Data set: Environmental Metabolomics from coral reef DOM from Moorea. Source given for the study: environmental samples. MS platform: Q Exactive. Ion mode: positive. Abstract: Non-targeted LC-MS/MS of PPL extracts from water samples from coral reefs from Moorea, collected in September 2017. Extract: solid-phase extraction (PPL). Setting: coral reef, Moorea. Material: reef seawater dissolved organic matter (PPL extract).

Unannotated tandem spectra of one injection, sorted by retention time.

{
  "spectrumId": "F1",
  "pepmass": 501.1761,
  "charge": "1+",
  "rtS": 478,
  "masses": [89.060, 105.070, 149.024, 161.060, 189.055, 193.050, 207.066, 233.081, 251.090, 295.118, 447.345, 501.177],
  "heights": [18, 3, 100, 9, 14, 44, 10, 7, 5, 21, 4, 6]
}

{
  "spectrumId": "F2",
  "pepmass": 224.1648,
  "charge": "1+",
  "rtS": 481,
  "masses": [150.091, 152.107, 163.099, 164.107, 178.123, 206.154, 224.165],
  "heights": [3, 3, 3, 20, 4, 65, 100]
}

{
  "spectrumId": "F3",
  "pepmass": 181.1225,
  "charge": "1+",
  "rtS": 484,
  "masses": [81.070, 83.049, 85.065, 93.070, 95.086, 97.065, 105.070, 107.086, 109.065, 111.044, 111.080, 121.065, 121.101, 125.060, 127.075, 135.081, 135.117, 139.075, 145.101, 153.128, 163.112, 181.122],
  "heights": [5, 9, 4, 13, 12, 4, 4, 23, 4, 100, 5, 5, 4, 31, 3, 21, 21, 3, 21, 5, 18, 28]
}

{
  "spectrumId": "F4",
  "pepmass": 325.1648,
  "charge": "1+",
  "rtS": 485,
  "masses": [81.070, 97.065, 99.081, 109.065, 115.075, 127.076, 137.060, 139.076, 167.071, 173.096, 177.091, 187.112, 191.107, 205.123, 215.107, 229.123, 233.117, 247.133, 251.128, 257.117, 275.128, 293.138],
  "heights": [14, 15, 23, 19, 11, 18, 85, 16, 40, 11, 26, 24, 12, 53, 25, 22, 100, 16, 42, 26, 28, 22]
}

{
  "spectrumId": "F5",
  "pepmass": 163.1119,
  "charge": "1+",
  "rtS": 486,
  "masses": [79.055, 81.070, 83.049, 91.054, 93.070, 95.085, 105.034, 105.070, 107.049, 107.086, 117.070, 119.086, 121.065, 121.101, 130.078, 133.029, 135.044, 135.081, 135.117, 145.065, 145.101, 163.112],
  "heights": [10, 6, 6, 11, 20, 4, 21, 13, 5, 38, 10, 5, 13, 15, 4, 8, 9, 35, 22, 5, 45, 100]
}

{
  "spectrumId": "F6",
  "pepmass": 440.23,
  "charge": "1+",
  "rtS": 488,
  "masses": [95.086, 107.086, 119.086, 144.138, 267.138, 271.133, 285.148, 295.132, 299.164, 313.143, 317.175, 327.159, 331.154, 341.140, 345.171, 359.149, 363.181, 373.165, 391.136, 391.179, 405.193, 423.207],
  "heights": [43, 38, 41, 47, 47, 39, 56, 39, 37, 70, 38, 56, 58, 37, 83, 39, 45, 71, 41, 100, 85, 77]
}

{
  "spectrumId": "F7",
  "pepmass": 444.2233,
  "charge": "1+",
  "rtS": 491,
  "masses": [81.070, 99.044, 107.086, 109.065, 119.086, 121.065, 133.101, 135.081, 257.117, 275.127, 285.112, 289.143, 299.128, 303.122, 317.138, 335.149, 345.133, 349.166, 363.146, 377.160, 395.174, 409.185],
  "heights": [48, 77, 52, 44, 54, 46, 42, 43, 60, 43, 50, 57, 54, 54, 81, 49, 66, 52, 63, 86, 100, 49]
}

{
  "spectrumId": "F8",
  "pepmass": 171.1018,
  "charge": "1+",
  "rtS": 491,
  "masses": [79.054, 83.086, 89.071, 93.070, 95.086, 97.065, 111.081, 121.065, 139.076, 157.086],
  "heights": [3, 100, 3, 10, 3, 4, 24, 4, 4, 3]
}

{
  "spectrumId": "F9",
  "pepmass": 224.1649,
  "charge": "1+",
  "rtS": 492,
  "masses": [138.091, 150.091, 152.107, 163.099, 164.107, 178.123, 206.154, 224.165],
  "heights": [3, 3, 5, 4, 25, 5, 79, 100]
}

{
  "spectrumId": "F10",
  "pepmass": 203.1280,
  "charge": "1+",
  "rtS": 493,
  "masses": [83.086, 93.070, 95.086, 111.081, 121.065, 125.096, 129.091, 139.075, 143.107, 157.086, 171.102, 189.112],
  "heights": [100, 5, 4, 79, 5, 5, 6, 42, 17, 40, 5, 73]
}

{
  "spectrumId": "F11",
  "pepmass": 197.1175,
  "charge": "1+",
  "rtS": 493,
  "masses": [81.070, 99.044, 109.065, 125.060, 127.039, 133.101, 137.060, 143.086, 161.096, 179.107, 197.117],
  "heights": [6, 4, 4, 75, 30, 5, 100, 6, 13, 21, 19]
}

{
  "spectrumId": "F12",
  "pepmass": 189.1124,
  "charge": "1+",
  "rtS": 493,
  "masses": [83.086, 93.070, 95.086, 111.081, 121.065, 125.096, 129.091, 139.075, 143.107, 147.117, 157.086, 175.097, 189.112],
  "heights": [100, 5, 3, 62, 4, 3, 5, 24, 9, 4, 24, 3, 26]
}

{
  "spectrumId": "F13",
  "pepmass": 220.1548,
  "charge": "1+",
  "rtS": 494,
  "masses": [83.086, 111.081, 139.076, 143.107, 157.086, 171.102, 189.112, 203.128],
  "heights": [33, 36, 24, 9, 21, 5, 100, 7]
}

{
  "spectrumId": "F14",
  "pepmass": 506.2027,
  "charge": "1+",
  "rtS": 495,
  "masses": [149.023, 161.060, 189.055, 207.065, 265.107],
  "heights": [100, 4, 5, 65, 86]
}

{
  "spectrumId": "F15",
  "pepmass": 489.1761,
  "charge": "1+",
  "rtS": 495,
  "masses": [149.024, 161.060, 189.055, 207.065, 265.107],
  "heights": [100, 4, 5, 50, 60]
}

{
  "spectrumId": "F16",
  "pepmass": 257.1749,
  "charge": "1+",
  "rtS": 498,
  "masses": [79.055, 81.070, 83.086, 85.065, 91.054, 93.070, 95.086, 97.065, 99.081, 105.070, 107.086, 119.086, 121.101, 123.080, 123.117, 137.133, 147.117, 165.091, 165.128, 183.138, 201.149, 257.175],
  "heights": [6, 80, 6, 29, 9, 4, 88, 5, 6, 10, 5, 12, 8, 4, 10, 6, 33, 4, 22, 10, 5, 100]
}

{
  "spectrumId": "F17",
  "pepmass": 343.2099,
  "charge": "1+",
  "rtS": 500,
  "masses": [81.070, 93.070, 95.086, 105.070, 107.086, 109.101, 115.076, 119.086, 121.101, 123.080, 131.086, 133.101, 145.101, 159.081, 159.117, 171.011, 173.096, 185.027, 191.107, 199.042, 233.117, 343.209],
  "heights": [20, 16, 26, 18, 18, 21, 22, 26, 17, 20, 22, 23, 25, 16, 16, 43, 25, 40, 19, 19, 23, 100]
}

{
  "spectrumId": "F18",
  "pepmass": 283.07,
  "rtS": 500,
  "masses": [98.984, 105.070, 107.086, 121.101, 145.101, 147.117, 149.024, 153.031, 155.047, 163.112, 171.042, 177.091, 191.107, 205.123, 207.065, 211.110, 223.152, 227.106, 251.127, 283.073],
  "heights": [100, 3, 3, 5, 4, 3, 49, 11, 12, 4, 5, 3, 5, 5, 8, 5, 4, 4, 4, 9]
}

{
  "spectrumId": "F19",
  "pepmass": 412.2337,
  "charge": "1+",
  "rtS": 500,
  "masses": [85.029, 95.086, 99.044, 171.066, 243.138, 257.117, 271.133, 275.128, 285.112, 285.148, 299.164, 303.122, 303.159, 317.138, 317.175, 327.158, 331.154, 345.170, 363.143, 363.181, 377.196, 395.213],
  "heights": [83, 46, 46, 65, 48, 54, 44, 46, 65, 51, 58, 52, 45, 63, 79, 46, 50, 94, 100, 69, 88, 57]
}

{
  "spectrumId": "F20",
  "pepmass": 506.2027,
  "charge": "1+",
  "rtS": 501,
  "masses": [149.023, 189.055, 207.065, 265.107],
  "heights": [100, 4, 86, 79]
}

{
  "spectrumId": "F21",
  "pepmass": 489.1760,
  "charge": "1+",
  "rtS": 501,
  "masses": [149.024, 189.055, 207.066, 265.107],
  "heights": [100, 3, 69, 54]
}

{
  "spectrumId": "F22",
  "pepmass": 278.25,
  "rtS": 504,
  "masses": [163.112, 218.082, 218.117, 233.190, 246.112, 278.248],
  "heights": [4, 3, 6, 100, 6, 50]
}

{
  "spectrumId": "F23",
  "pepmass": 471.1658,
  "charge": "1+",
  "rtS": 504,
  "masses": [149.024, 161.060, 189.055, 207.066, 265.107],
  "heights": [100, 4, 4, 69, 39]
}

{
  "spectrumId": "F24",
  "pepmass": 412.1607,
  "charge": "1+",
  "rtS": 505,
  "masses": [85.029, 113.023, 149.024, 171.065, 207.065],
  "heights": [5, 53, 39, 100, 7]
}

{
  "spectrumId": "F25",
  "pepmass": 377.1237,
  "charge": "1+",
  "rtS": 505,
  "masses": [85.029, 113.023, 115.075, 171.065, 359.188],
  "heights": [13, 100, 7, 80, 3]
}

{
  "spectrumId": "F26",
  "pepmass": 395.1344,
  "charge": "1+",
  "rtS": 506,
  "masses": [85.029, 93.070, 99.044, 105.070, 109.065, 113.023, 119.086, 121.101, 149.024, 157.101, 169.101, 171.065, 173.096, 215.107, 243.138, 257.117, 267.138, 275.129, 285.112, 285.148, 317.175, 345.171],
  "heights": [10, 13, 10, 10, 11, 78, 11, 11, 45, 11, 10, 100, 11, 10, 12, 10, 10, 10, 11, 12, 11, 10]
}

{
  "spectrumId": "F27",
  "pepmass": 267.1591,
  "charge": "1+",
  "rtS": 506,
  "masses": [81.070, 93.070, 99.080, 109.065, 111.080, 119.086, 125.060, 137.060, 147.117, 161.133, 175.112, 189.128, 199.112, 207.138, 217.123, 235.133, 253.144, 267.159],
  "heights": [7, 6, 5, 4, 6, 4, 9, 100, 3, 3, 3, 8, 4, 6, 12, 16, 15, 6]
}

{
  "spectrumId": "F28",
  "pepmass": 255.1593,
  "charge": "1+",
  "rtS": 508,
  "masses": [81.070, 93.070, 95.086, 107.086, 109.101, 121.101, 125.096, 135.080, 135.117, 137.096, 139.075, 145.101, 149.096, 149.133, 153.091, 163.076, 191.107, 195.102, 195.138, 223.133, 223.169, 255.161],
  "heights": [15, 18, 21, 25, 28, 16, 15, 24, 16, 15, 18, 15, 15, 17, 16, 14, 17, 13, 100, 16, 13, 16]
}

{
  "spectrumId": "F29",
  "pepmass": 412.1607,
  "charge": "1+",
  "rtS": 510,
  "masses": [85.029, 113.023, 149.024, 171.065, 207.065],
  "heights": [7, 55, 50, 100, 5]
}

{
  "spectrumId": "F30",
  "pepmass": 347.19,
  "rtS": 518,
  "masses": [81.070, 93.070, 95.086, 105.070, 107.086, 109.101, 119.086, 121.101, 131.086, 133.102, 135.081, 143.086, 145.101, 149.023, 157.101, 159.117, 171.117, 241.123, 269.153, 287.165, 315.159, 329.175],
  "heights": [100, 65, 97, 62, 63, 58, 83, 49, 55, 56, 56, 46, 53, 80, 62, 63, 50, 47, 56, 47, 59, 49]
}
